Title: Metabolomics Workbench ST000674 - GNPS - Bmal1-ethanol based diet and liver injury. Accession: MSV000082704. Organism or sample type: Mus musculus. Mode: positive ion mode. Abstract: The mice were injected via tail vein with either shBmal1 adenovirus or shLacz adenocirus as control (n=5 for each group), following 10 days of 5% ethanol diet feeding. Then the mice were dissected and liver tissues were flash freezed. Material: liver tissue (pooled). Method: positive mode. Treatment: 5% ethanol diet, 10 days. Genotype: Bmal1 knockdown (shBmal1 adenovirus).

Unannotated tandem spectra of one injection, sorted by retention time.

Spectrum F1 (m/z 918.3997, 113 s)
mz,intensity
498.1487,1
521.1394,6
594.1700,11
638.1598,86
656.1698,6
918.4008,100

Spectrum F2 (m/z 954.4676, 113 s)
mz,intensity
544.3383,3
545.3423,3
557.1624,1
615.1802,1
616.1772,100
674.2301,29
954.4699,15

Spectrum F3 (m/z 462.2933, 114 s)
mz,intensity
119.0837,2
290.2846,3
294.9928,3
402.1933,24
402.2038,9
403.1305,22
427.3359,13
445.1129,18
445.1926,10
445.2241,71
445.2536,17
462.2977,100

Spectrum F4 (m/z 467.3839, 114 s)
mz,intensity
59.0618,43
224.1479,1
319.2043,4
332.1554,1
407.2444,2
431.4011,2
467.3829,100

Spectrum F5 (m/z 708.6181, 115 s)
mz,intensity
184.0713,1
211.2032,1
252.2674,3
264.2716,2
265.2545,1
282.2787,100
300.2893,69
630.3961,1
673.3826,2
708.6148,51

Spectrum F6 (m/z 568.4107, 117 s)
mz,intensity
104.1034,3
184.0736,29
282.2758,1
404.2895,1
427.3068,2
447.2695,2
448.2791,5
492.3446,6
509.1668,2
509.2445,2
509.2675,4
510.3552,100
550.3336,1
568.4124,16

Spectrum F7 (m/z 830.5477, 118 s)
mz,intensity
119.0852,1
184.0728,1
211.2045,1
252.2683,1
263.1281,1
264.2712,1
282.2789,49
300.2898,26
397.1980,1
416.3541,1
531.1601,1
531.2725,6
532.3468,1
830.5583,100

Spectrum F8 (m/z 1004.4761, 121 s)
mz,intensity
557.1631,1
616.1758,100
674.2281,25
946.4332,1
1004.4831,19

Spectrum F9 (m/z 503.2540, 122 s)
mz,intensity
83.0498,2
129.0711,1
133.0630,6
171.1160,8
175.0130,5
227.0539,7
283.1052,6
313.1186,26
340.2899,9
447.1817,10
447.1997,32
460.2454,6
485.1234,3
503.2580,100

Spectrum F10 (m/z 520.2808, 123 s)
mz,intensity
110.0623,2
171.1186,4
184.0710,20
227.0479,3
257.0620,4
283.1125,5
313.1222,27
313.2730,3
369.1791,4
433.1520,3
447.1949,44
461.2568,5
503.2567,100
518.6921,3

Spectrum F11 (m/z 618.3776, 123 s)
mz,intensity
88.1133,28
119.0868,1
499.1526,1
500.1558,2
531.2711,3
533.3400,1
558.1695,1
559.1675,7
616.3955,1
618.3779,100

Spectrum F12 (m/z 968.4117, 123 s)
mz,intensity
438.3729,5
489.2148,2
498.1491,1
521.1339,3
532.3357,3
594.1758,6
614.1939,2
616.1796,35
617.1765,7
638.1572,61
656.1578,2
656.1920,1
965.3490,1
968.4154,100

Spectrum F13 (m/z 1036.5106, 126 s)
mz,intensity
119.0860,4
133.0661,1
235.1468,1
263.1263,2
307.1160,3
397.1989,7
411.1808,3
489.2154,2
531.2737,100
547.2700,2
548.2989,41
1036.5089,33

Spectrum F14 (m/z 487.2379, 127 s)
mz,intensity
69.0738,1
133.0439,1
149.0332,2
151.0543,5
217.0977,13
219.0566,1
235.1093,26
281.0725,19
295.1932,3
427.2094,5
444.2563,2
469.2191,1
487.2372,100

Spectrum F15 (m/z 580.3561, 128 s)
mz,intensity
104.1066,3
184.0714,24
282.0729,3
302.2111,3
313.2752,23
397.3014,13
439.3039,8
439.3446,9
483.2125,12
484.1126,4
519.1169,3
520.3019,48
522.3594,42
580.3600,100

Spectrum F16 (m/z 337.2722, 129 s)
mz,intensity
67.0572,3
81.0716,4
95.0878,3
109.1053,2
121.0990,3
133.0983,2
142.0879,2
217.1924,2
277.1855,3
279.0953,8
296.1959,17
319.1972,3
319.3031,4
337.2758,100

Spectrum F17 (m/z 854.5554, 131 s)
mz,intensity
104.1080,2
366.3364,3
445.2010,3
489.2202,3
547.3399,2
548.3569,2
553.2548,100
554.2529,2
606.1503,2
635.1594,2
636.1537,2
795.4684,3
795.5081,4
854.5607,88

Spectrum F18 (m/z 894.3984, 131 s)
mz,intensity
498.1537,2
521.1414,8
579.1464,1
594.1701,16
638.1586,100
656.1693,9
894.3986,100

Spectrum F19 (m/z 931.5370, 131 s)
mz,intensity
377.2713,1
553.2557,27
553.2906,1
615.1912,1
616.1781,48
617.1800,100
674.2266,11
675.1113,3
675.2321,27
675.3701,3
869.5677,1
871.3500,1
871.6333,2
931.5266,5

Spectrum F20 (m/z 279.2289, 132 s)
mz,intensity
54.9902,4
93.0329,3
98.9761,100
121.0301,6
149.0233,87
158.9968,33
159.0332,73
173.0509,4
201.0466,40
205.0871,9
219.0151,5
219.0521,18
219.0934,17
262.1786,4

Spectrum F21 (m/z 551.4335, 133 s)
mz,intensity
119.0849,1
120.0887,1
295.1942,100
313.2010,3
414.1996,1
431.1225,2
534.2825,9
551.4341,76

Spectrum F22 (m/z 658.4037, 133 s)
mz,intensity
184.0708,1
302.2165,1
302.3031,2
351.2266,2
352.2249,1
453.3557,2
475.3014,2
475.3401,20
499.3394,2
598.2933,5
599.3322,28
617.1777,1
640.3398,1
658.4028,100

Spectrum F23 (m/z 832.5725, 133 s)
mz,intensity
284.2957,9
302.3043,35
397.2007,2
531.2741,6
532.3391,2
553.2581,3
554.2564,3
649.5065,2
649.5334,2
773.4003,3
773.4822,1
773.5315,1
814.4106,1
832.5708,100

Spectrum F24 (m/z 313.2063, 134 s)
mz,intensity
59.0709,1
65.0436,2
91.0552,36
121.0205,2
149.0225,41
151.0414,1
165.0865,2
193.1255,2
205.0890,10
239.1206,2
295.1941,100
296.1952,1
296.2105,1
296.2179,3

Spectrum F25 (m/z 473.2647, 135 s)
mz,intensity
59.0626,18
217.0710,3
295.1686,2
295.1956,35
353.1416,5
353.1632,12
353.2409,12
353.2635,3
355.2120,2
413.2567,16
413.2778,6
473.2630,100

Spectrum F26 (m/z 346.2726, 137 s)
mz,intensity
98.9852,51
131.0805,9
135.1158,9
173.1306,14
174.9915,22
176.9890,10
251.0031,23
252.9976,37
286.1197,6
311.2596,11
311.2903,6
329.0038,100
329.0800,8
346.2750,53

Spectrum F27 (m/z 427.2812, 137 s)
mz,intensity
59.0675,3
85.0302,2
307.2336,2
367.2136,3
427.2859,100

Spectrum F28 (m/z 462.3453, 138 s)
mz,intensity
285.2426,20
313.0058,29
325.0370,44
373.2797,42
385.1317,24
391.2860,38
403.1493,35
403.2074,47
409.2929,81
427.2921,37
427.3118,26
429.1017,22
445.1281,20
462.3466,100

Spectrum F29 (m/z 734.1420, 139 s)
mz,intensity
498.1580,2
521.1401,10
557.1639,2
579.1525,2
594.1685,17
614.1529,1
616.1768,18
638.1555,100
656.1679,8
674.1837,1
674.2084,2
674.2405,3
734.1439,65

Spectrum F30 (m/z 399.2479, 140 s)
mz,intensity
55.0627,4
59.0648,5
101.0960,4
109.0688,2
199.0774,12
279.2154,3
299.1602,29
321.2003,7
321.2171,7
339.1801,10
341.2026,11
382.2906,8
382.3472,2
399.2473,100

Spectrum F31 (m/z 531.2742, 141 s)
mz,intensity
119.0860,42
133.0639,12
263.1269,7
307.1219,7
342.3054,5
348.3104,4
397.2027,11
411.1800,9
428.2872,4
471.2710,5
471.2939,6
472.1151,4
472.3034,65
531.2750,100

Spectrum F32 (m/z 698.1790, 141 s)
mz,intensity
184.0721,2
498.1523,5
515.3718,20
521.1370,12
546.3470,9
556.8412,3
579.1473,2
593.1562,2
594.1700,18
638.1550,100
639.3153,4
639.3640,16
656.1584,8
698.1802,38

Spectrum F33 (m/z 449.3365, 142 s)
mz,intensity
59.0633,31
279.0991,4
329.1982,15
391.3663,9
449.3344,100

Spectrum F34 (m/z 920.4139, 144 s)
mz,intensity
498.1467,1
521.1394,6
594.1664,12
638.1586,90
656.1680,7
920.4155,100

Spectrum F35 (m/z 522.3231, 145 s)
mz,intensity
104.1064,13
124.9994,5
184.0740,100
192.9597,5
258.1057,5
339.3030,6
341.3127,8
378.1089,5
459.2150,69
477.2207,15
491.7937,30
500.7980,27
504.3441,23
506.3583,18

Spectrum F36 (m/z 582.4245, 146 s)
mz,intensity
104.1084,3
184.0735,13
300.2892,2
506.3608,9
524.3695,100
582.4229,11

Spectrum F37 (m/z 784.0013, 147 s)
mz,intensity
104.1088,3
184.0741,6
501.3028,1
506.3656,7
524.3709,100
525.2196,1
525.3660,6
525.3937,2
543.3444,8
581.2486,4
784.0000,25

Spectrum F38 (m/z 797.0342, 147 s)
mz,intensity
104.1077,5
184.0753,7
341.3106,2
487.2837,19
506.3572,15
507.3652,2
524.3714,81
525.3654,10
535.3520,2
546.3523,100
547.3532,6
547.3754,2
785.4249,3
797.0368,48

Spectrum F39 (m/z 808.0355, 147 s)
mz,intensity
104.1086,3
184.0753,2
487.2826,26
488.2776,2
524.3748,11
546.3521,100
547.3496,2
637.3039,1
808.0385,21

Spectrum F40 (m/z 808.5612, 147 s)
mz,intensity
184.0720,5
482.3323,4
487.2778,26
488.2825,7
501.2975,3
524.3693,5
526.2965,5
546.3530,82
547.3564,34
625.5082,7
747.4839,4
748.3130,3
749.5018,3
808.5662,100

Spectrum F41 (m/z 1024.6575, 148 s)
mz,intensity
184.0721,4
506.3636,10
507.3636,2
524.3224,1
524.3713,100
525.3802,9
546.3592,11
604.2387,1
637.3000,3
964.5447,9
982.5792,17
982.6478,2
983.5670,2
1024.6576,61

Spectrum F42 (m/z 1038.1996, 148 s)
mz,intensity
104.1093,3
184.0728,4
487.2710,8
506.3527,7
524.3723,100
525.3747,34
546.3532,80
547.3379,8
547.3609,23
627.4775,2
1027.6688,34
1028.6539,25
1028.6899,12
1038.1965,79

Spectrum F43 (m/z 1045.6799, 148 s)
mz,intensity
184.0696,3
506.3631,3
522.3529,4
524.3684,54
525.3682,2
563.3224,2
564.3259,4
637.3034,13
638.3054,17
654.3284,6
655.3304,9
805.0234,4
1043.6476,3
1045.6890,100

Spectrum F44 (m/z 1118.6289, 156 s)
mz,intensity
341.3044,11
421.2745,2
464.3134,15
482.3230,100
546.3469,1
974.9249,1
975.4564,1
1118.6187,96

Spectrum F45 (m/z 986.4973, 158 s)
mz,intensity
581.2454,15
617.1804,5
637.3047,100
638.3077,15
639.3113,11
654.3318,30
659.2917,13
660.2961,6
678.4973,7
682.3635,89
683.3631,13
926.3768,5
926.4214,6
986.5080,19

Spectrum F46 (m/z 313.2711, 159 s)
mz,intensity
57.0733,3
65.0415,2
88.0805,2
91.0558,35
149.0224,54
205.0869,16
214.0822,2
239.0709,3
239.2339,2
257.2435,6
295.1952,2
296.1338,2
296.2044,3
313.2744,100

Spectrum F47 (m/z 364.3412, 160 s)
mz,intensity
89.0610,23
107.0723,3
133.0853,9
151.0969,100
289.2797,1
311.2682,2
329.2964,1
347.3160,37

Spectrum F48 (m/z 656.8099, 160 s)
mz,intensity
331.2928,5
337.0219,4
348.3059,5
527.1629,7
581.2415,11
582.2481,9
582.2786,4
583.2467,30
584.2603,7
637.3014,22
639.3073,100
640.3152,16
654.3387,13
656.8015,8

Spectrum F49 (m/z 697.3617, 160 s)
mz,intensity
59.0630,2
337.0222,2
393.0798,2
525.1799,7
581.2415,37
582.2451,2
616.1733,2
637.1711,6
637.3038,100
638.3253,3
697.3668,52

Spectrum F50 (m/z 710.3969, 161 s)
mz,intensity
74.0989,8
184.0741,2
353.2654,30
354.2708,26
379.2820,31
380.2840,36
530.1425,4
650.1320,3
650.1616,4
650.2164,2
650.3938,2
650.4196,3
651.3676,6
710.3940,100

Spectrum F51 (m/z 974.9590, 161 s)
mz,intensity
546.3567,10
616.1783,53
617.1808,100
618.1655,29
618.2004,10
618.3455,10
619.1819,20
637.3130,17
644.3362,26
659.2750,14
659.3098,15
666.5037,11
703.5150,33
704.5170,59

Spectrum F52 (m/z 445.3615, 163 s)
mz,intensity
55.0610,1
59.0645,18
88.1156,2
163.1187,8
165.0921,42
177.0829,2
177.0989,4
325.2045,4
379.2931,6
385.2150,6
400.2612,9
427.3539,100
428.3071,10

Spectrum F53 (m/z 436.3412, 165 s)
mz,intensity
71.0889,6
86.1002,3
149.0213,91
166.0650,6
167.0323,15
181.0229,6
184.0725,8
261.1379,8
279.1566,16
307.1017,3
354.2529,6
363.1843,7
391.2844,100
419.2577,70

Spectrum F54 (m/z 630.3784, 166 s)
mz,intensity
100.1133,11
119.0857,8
133.0660,2
263.1281,4
307.1183,2
397.2007,6
411.1876,2
465.2447,1
489.3277,1
531.2748,48
568.1794,1
568.3544,2
570.1666,2
630.3757,100

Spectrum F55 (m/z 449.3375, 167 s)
mz,intensity
59.0641,64
449.3412,100

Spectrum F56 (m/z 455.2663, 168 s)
mz,intensity
85.0315,1
321.2102,100
335.2268,6
339.2154,2
381.2745,1
395.2454,21
397.2437,1
413.2794,1
414.2692,9
437.3004,1
455.2694,58

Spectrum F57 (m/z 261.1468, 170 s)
mz,intensity
83.0048,10
98.9772,100
99.9822,39
139.9998,13
141.0002,22
141.0378,13
159.0018,14
159.0303,14
159.9991,19
160.0341,33
178.1024,5
201.0588,21
201.0724,5
201.0964,5

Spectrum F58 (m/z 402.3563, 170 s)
mz,intensity
74.1017,2
83.0903,2
88.1147,6
100.1149,5
123.1194,1
189.1653,6
197.1837,13
242.1019,5
243.2011,3
384.3484,3
385.3234,12
385.3507,8
402.3565,100

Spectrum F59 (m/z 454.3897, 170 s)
mz,intensity
85.0245,3
107.0857,2
241.1426,3
282.2711,1
301.1364,10
311.2049,1
313.2744,27
321.2099,6
335.2254,4
413.2683,99
436.2743,4
437.3289,6
454.3880,100

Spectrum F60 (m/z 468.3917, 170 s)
mz,intensity
85.0307,2
89.0587,2
89.0679,2
133.0876,6
177.1134,3
195.1289,1
221.1402,2
283.1774,16
295.3209,1
409.3312,2
425.3006,7
450.3299,7
451.3645,13
468.3984,100
